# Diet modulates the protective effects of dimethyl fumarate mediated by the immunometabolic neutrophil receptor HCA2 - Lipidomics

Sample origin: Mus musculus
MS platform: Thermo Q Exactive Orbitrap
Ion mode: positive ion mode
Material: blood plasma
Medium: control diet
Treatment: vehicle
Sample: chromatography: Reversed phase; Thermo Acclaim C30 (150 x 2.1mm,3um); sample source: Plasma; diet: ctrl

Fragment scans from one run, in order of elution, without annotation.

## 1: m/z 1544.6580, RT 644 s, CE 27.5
peak_mz = 784.5812 782.5746 724.5031 600.5060 599.5049 184.0738 146.9824
abundance = 4 5 5 10 7 100 12

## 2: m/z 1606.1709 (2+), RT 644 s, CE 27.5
peak_mz = 2973.3838 2592.5171 2389.9966 1482.2592 1268.6650 833.5854 832.5844 810.6013 809.5891 808.5876 799.5316 783.5717 782.5691 774.5082 773.5092 750.5174 749.5129 724.5007 723.4977 651.5319 650.5222 649.6238 649.5191 627.5381 626.5226 625.5154 600.5050 599.5015
abundance = 7 5 6 5 5 32 64 12 13 25 6 17 45 22 55 6 16 8 26 6 27 7 100 12 9 26 11 28

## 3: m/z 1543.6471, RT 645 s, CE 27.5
peak_mz = 1210.7173 783.5734 782.5713 724.4991 723.4978 600.5045 599.5024 578.5256 577.5187 198.0890 184.0739 146.9823
abundance = 5 23 41 30 41 44 66 20 19 10 100 67

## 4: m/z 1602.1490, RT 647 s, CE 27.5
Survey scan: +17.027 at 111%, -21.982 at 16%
peak_mz = 185.0776 184.0739
abundance = 5 100

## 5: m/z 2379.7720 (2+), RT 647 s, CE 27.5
peak_mz = 3416.7842 2024.2181 1654.3285 1328.8866 1011.2789 924.1585 878.0150 834.6005 833.5915 832.5781 810.6072 808.5840 783.5675 782.5768 774.5124 773.5070 723.4981 650.5248 649.5195 625.5189 614.5045 600.7527 600.5008 599.5055 507.7257 441.7757 386.2533
abundance = 26 23 22 19 20 22 19 27 54 82 45 46 42 86 43 90 25 63 100 22 18 17 27 45 26 16 17

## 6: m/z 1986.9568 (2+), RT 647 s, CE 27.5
peak_mz = 1171.7101 833.5897 832.5852 811.6131 810.6058 808.5893 783.5771 782.5729 774.5146 773.5087 760.5849 749.5145 724.4965 723.4934 650.5273 649.5184 625.5253 600.5021 599.5036 360.2627 339.1082
abundance = 11 32 88 15 38 11 22 62 16 60 20 14 15 49 27 100 12 11 40 9 8

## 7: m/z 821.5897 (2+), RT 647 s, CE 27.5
peak_mz = 185.0771 184.0738
abundance = 14 100

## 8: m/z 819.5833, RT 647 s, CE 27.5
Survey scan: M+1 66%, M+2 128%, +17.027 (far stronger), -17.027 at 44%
peak_mz = 648.7912 500.3725 184.0742 182.8608 179.2146 91.9554 91.9489
abundance = 16 19 61 15 18 48 100

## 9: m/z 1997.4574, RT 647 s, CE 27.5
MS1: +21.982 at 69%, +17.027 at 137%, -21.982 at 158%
peak_mz = 1665.1296 1641.7061 832.5875 782.5762 773.5112 723.5000 712.9635 650.5204 649.5203 600.4898 599.5054 326.8102 279.3651 198.0897 184.0743 163.7700 159.1881 146.9817
abundance = 20 19 42 24 44 22 13 17 100 12 39 10 11 27 67 8 8 33

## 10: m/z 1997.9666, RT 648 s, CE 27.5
peak_mz = 1047.3396 924.0204 833.5952 832.5872 831.3943 782.5706 774.5159 773.5173 724.5004 723.4966 661.0045 650.5253 649.5201 599.5027 577.5145 341.3047 314.6574 198.0893 195.8149 184.0742 146.9824
abundance = 7 9 12 24 10 16 14 37 8 17 7 24 100 23 7 8 7 12 5 37 40

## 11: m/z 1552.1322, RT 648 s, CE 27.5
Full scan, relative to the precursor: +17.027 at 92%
peak_mz = 1093.9677 1070.3757 742.0502 740.5754 688.9758 672.5312 618.8340 603.1249 507.8215 507.7534 184.0738
abundance = 6 6 6 5 5 6 5 6 5 7 100

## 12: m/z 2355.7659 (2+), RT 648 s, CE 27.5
peak_mz = 2446.3564 2419.1733 2045.2391 1501.3757 787.6353 725.9093 699.9969 653.0491 621.3718 545.2451 457.7628 385.1116 343.5569
abundance = 81 88 98 100 73 72 84 58 64 64 62 60 70

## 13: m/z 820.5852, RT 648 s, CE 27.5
peak_mz = 184.0739 91.9499 86.0967
abundance = 100 7 5

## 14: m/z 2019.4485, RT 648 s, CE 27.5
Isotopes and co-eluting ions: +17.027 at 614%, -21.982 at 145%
peak_mz = 1760.3638 1059.7375 654.9736 649.5184 639.6078 526.3272 518.0897 506.3561 449.4322 310.1823 301.8520 237.7605 185.0766 184.0739
abundance = 10 8 7 13 7 8 6 6 5 6 5 5 7 100

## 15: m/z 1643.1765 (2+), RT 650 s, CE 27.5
peak_mz = 833.5886 832.5854 774.5151 773.5118 650.5220 649.5189 628.5417 627.5361
abundance = 39 62 33 56 53 100 4 7

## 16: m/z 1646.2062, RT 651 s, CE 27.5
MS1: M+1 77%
peak_mz = 184.0739
abundance = 100

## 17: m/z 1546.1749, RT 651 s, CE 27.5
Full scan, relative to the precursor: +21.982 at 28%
peak_mz = 184.0739
abundance = 100

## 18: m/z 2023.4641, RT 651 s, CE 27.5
peak_mz = 833.5915 832.5872 783.5800 782.5695 774.5134 773.5107 723.4982 651.5281 650.5221 649.5188 627.5399 599.5011 341.3074 198.0900 184.0741 146.9822
abundance = 16 35 5 9 17 39 8 5 42 100 7 13 6 8 15 26

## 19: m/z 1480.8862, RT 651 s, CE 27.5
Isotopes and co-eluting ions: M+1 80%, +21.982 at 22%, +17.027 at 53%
peak_mz = 1226.9021 917.4664 621.5479 290.0867 286.8835 264.2690 262.2543 238.8942 204.0876 186.0767 168.0662 144.0663 138.0555 126.0554
abundance = 12 12 12 18 10 48 24 10 100 67 12 30 19 27

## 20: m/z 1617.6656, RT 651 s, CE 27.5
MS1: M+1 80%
peak_mz = 832.5824 782.5711 773.5052 650.5233 649.5183 627.5382 599.5050 417.3507 383.2547 280.5775 198.0894 184.0738 146.9820 146.9723
abundance = 25 8 25 14 100 6 11 5 4 4 8 38 28 5

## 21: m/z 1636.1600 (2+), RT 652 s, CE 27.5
peak_mz = 2044.2922 1810.0968 832.6003 774.5240 773.5182 655.0469 650.5251 649.5212 561.6198 464.1401 423.3502
abundance = 45 37 37 64 60 31 89 100 33 31 28

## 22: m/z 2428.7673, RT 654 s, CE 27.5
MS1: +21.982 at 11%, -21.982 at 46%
peak_mz = 833.5886 832.5859 782.5707 775.5243 774.5126 773.5126 723.4976 651.5245 650.5215 649.5193 627.5367 600.5057 599.5025 341.3068 198.0897 184.0738
abundance = 20 48 9 5 19 41 6 7 41 100 7 5 9 5 11 23

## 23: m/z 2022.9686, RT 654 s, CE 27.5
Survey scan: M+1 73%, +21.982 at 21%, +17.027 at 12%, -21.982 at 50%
peak_mz = 833.5864 832.5836 782.5680 774.5168 773.5123 723.4976 650.5224 649.5192 627.5388 600.5079 599.5041 341.3058 198.0894 184.0737 146.9823
abundance = 12 39 9 12 41 10 28 100 6 4 13 6 9 12 27

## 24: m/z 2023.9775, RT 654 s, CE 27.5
peak_mz = 834.5939 833.5883 832.5847 783.5745 782.5752 775.5244 774.5162 773.5123 723.4913 651.5225 650.5217 649.5187 627.5370 625.5248 600.5093 599.5013 577.5228 341.3063 198.0893 184.0740 146.9822
abundance = 5 23 35 4 8 6 22 35 10 9 47 100 6 4 6 11 6 6 9 27 29

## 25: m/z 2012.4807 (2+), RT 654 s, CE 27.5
peak_mz = 1570.1635 857.0272 834.5965 833.5900 832.5867 824.6148 811.6094 810.6022 808.5729 783.5800 782.5693 775.5222 774.5176 773.5107 760.5908 723.4984 651.5275 650.5215 649.5189 627.5394 603.5469 600.5010 599.5047 460.0941 405.9863
abundance = 7 6 9 50 100 8 17 36 9 15 28 9 27 62 8 17 8 40 89 9 4 7 18 6 4

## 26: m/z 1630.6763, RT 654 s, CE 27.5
peak_mz = 833.5959 832.5805 810.6109 808.5854 773.5123 650.5254 649.5191 627.5397 625.5207 463.2597 341.3058 198.0894 184.0739 146.9821
abundance = 6 37 5 8 34 15 99 7 16 5 8 10 100 38

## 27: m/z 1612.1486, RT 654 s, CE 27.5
peak_mz = 185.0778 184.0739
abundance = 6 100

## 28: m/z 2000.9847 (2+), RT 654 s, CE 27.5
peak_mz = 2326.8916 2309.4060 1621.1665 1570.1631 833.5920 832.5899 811.6093 810.6016 808.5814 774.5129 773.5065 760.5933 702.4152 650.5316 649.5190 512.7018 438.7123 409.8007 331.4110
abundance = 15 15 16 16 20 33 37 100 15 16 20 19 12 17 48 11 12 10 10

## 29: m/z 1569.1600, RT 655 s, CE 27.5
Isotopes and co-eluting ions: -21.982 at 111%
peak_mz = 1213.0177 507.1837 185.0769 184.0739
abundance = 4 5 6 100

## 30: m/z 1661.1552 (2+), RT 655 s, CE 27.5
peak_mz = 2987.4727 1773.5466 926.1562 775.5153 748.5704 688.8891 649.5197 590.8898 584.2833 379.6066 301.8885 298.3419
abundance = 44 38 37 39 37 29 100 30 33 33 26 26

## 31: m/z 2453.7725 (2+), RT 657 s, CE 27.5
peak_mz = 1643.1952 1642.1876 834.5948 833.5881 832.5848 824.6140 774.5154 773.5113 651.5258 650.5214 649.5186 627.5355
abundance = 7 6 7 46 100 5 26 70 6 37 94 6

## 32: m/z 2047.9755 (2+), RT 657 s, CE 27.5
peak_mz = 1642.1732 833.5882 832.5851 774.5149 773.5115 650.5222 649.5187 627.5370
abundance = 6 27 94 20 68 26 100 8

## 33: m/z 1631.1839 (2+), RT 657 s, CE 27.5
peak_mz = 834.5934 833.5894 832.5850 811.6037 810.6036 808.5952 775.5223 774.5134 773.5109 651.5208 650.5218 649.5188 627.5342 526.3316 506.3648 341.3068
abundance = 8 34 60 10 24 4 5 30 50 7 43 100 8 15 6 5

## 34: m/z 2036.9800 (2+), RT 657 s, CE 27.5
peak_mz = 1642.1851 1620.1967 834.5970 833.5887 832.5855 824.6215 811.6108 810.6035 809.5876 808.5826 775.5150 774.5144 773.5116 749.5076 651.5245 650.5220 649.5186 627.5319 625.5178
abundance = 5 5 8 42 88 7 5 20 6 12 7 28 68 6 8 39 100 7 10

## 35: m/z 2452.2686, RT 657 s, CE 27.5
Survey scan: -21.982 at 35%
peak_mz = 833.5922 832.5852 774.5169 773.5125 650.5198 649.5181 627.5370 489.2415 341.3069 198.0892 184.0737
abundance = 10 49 8 46 17 100 6 5 4 9 10

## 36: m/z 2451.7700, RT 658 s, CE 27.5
peak_mz = 1518.2449 833.5937 832.5859 773.5153 758.1404 650.5204 649.5185 627.5396 489.2396 198.0893 184.0740
abundance = 4 10 37 40 5 14 100 8 4 10 21

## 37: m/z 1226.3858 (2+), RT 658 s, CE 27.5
peak_mz = 1601.4626 834.6009 833.5908 832.5836 810.6067 808.5883 775.5177 774.5176 773.5117 750.5143 651.5259 650.5222 649.5183 627.5317 626.5181 625.5173 526.3308 507.5669 341.3056 198.0889 184.0738
abundance = 6 9 25 35 11 6 5 23 35 5 10 42 79 9 6 13 7 6 6 4 100

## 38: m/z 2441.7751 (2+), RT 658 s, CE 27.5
peak_mz = 3446.5950 1643.1783 1642.1703 1618.1925 1521.7544 834.5994 833.5887 832.5849 824.6198 810.6061 809.5891 808.5936 782.5685 774.5131 773.6422 773.5101 749.5118 651.5300 650.5228 649.5188 627.5410 626.5255 625.5197
abundance = 4 6 6 5 4 9 47 100 4 10 7 13 5 31 4 61 6 4 38 85 9 4 10

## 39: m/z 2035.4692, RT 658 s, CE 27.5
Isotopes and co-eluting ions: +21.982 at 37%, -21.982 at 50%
peak_mz = 1260.1818 833.5905 832.5825 808.5922 774.5115 773.6444 773.5129 749.5204 675.5341 650.5203 649.5189 627.5363 625.5226 507.4221 341.3063 198.0897 184.0739 146.9821
abundance = 4 8 34 7 7 6 36 5 4 20 100 6 12 6 4 11 20 21

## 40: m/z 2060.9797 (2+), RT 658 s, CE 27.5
peak_mz = 859.6022 858.6021 834.5928 833.5895 832.5844 832.4246 799.5275 774.5142 773.5122 676.5432 675.5338 651.5294 650.5236 649.5187 627.5395 489.2402
abundance = 5 22 10 31 95 6 14 19 63 5 20 5 28 100 7 5

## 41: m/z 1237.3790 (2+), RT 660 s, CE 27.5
peak_mz = 833.5882 832.5851 774.5135 773.5112 650.5212 649.5184 627.5359 341.3059
abundance = 13 42 12 44 26 100 8 5

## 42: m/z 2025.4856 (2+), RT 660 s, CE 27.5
peak_mz = 1620.1670 1619.1869 835.5993 834.5898 833.5897 832.5859 811.6184 810.5988 809.5900 808.5855 782.5614 775.5181 774.5140 773.5104 750.5159 749.5095 723.5002 652.5274 651.5289 650.5239 649.5185 627.5340 626.5204 625.5162 603.5378 341.3067
abundance = 6 6 6 17 52 83 5 25 24 40 8 15 35 60 18 24 6 4 20 53 100 11 19 28 8 5

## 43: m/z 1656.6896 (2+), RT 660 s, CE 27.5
peak_mz = 1593.6135 1255.6470 953.4645 833.5818 832.5853 800.5373 799.5276 774.5182 773.5126 676.5355 675.5347 651.5268 650.5192 649.5175 625.5195 414.7278 303.3909 285.1857
abundance = 14 12 13 49 62 15 18 22 66 13 32 13 52 100 17 10 8 10

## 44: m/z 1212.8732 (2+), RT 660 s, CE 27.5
peak_mz = 833.5839 832.5899 808.5869 782.5698 774.5197 773.5054 761.9901 723.4985 650.5179 649.5175 648.5715 627.5425 625.5228 600.5071 599.5016 577.5282 577.3287 507.6616 296.5594 248.8960 243.3487 177.8074
abundance = 16 50 13 27 12 50 10 22 39 100 12 8 12 9 26 10 7 12 7 5 6 4

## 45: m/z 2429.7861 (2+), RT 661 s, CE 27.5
peak_mz = 3727.0613 1643.1824 1642.1625 834.5933 833.5888 832.5861 810.5955 809.5928 808.5816 797.9687 775.5178 774.5153 773.5121 750.5202 749.5145 651.5340 650.5192 649.5181 627.5358 626.5228 625.5179 604.5329 603.5411 341.3088
abundance = 6 6 5 11 49 100 9 18 48 5 7 20 54 12 29 8 37 75 8 14 31 4 7 5

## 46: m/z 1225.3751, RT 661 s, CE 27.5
peak_mz = 1072.2523 832.5906 808.5803 773.5124 749.5109 650.5183 649.5180 627.5355 625.5184 603.5306 341.3051 198.0889 146.9821 91.9542 91.9477 86.0965
abundance = 5 20 13 30 15 11 100 7 31 9 8 5 67 21 11 36

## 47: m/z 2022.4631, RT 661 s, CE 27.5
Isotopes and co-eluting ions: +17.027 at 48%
peak_mz = 833.5952 832.5922 824.7626 808.5779 773.5208 749.5182 650.5253 649.5195 627.5419 626.5274 625.5236 603.5450 599.5129 239.8043 198.0895 184.0741 152.7280 152.6284 146.9822
abundance = 22 36 20 24 43 35 36 100 17 16 38 21 15 10 19 36 8 10 41

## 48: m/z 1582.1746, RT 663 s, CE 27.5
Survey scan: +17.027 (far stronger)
peak_mz = 749.5082 626.5218 625.5176 608.2109 488.8800 184.0739 146.9818
abundance = 6 8 21 6 5 100 17

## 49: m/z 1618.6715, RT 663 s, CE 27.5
peak_mz = 832.5854 808.5881 773.5086 749.5107 650.5207 649.6238 649.5183 627.5372 625.5183 603.5408 184.0732 146.9821
abundance = 26 31 33 35 6 6 100 10 77 20 6 49

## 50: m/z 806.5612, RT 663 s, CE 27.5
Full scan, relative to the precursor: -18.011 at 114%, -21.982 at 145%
peak_mz = 184.0739 86.0967
abundance = 100 6

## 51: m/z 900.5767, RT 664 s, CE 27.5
peak_mz = 710.9301 507.5115 507.4410 326.3131 309.2792 204.1503 91.9517
abundance = 12 18 17 10 18 12 100
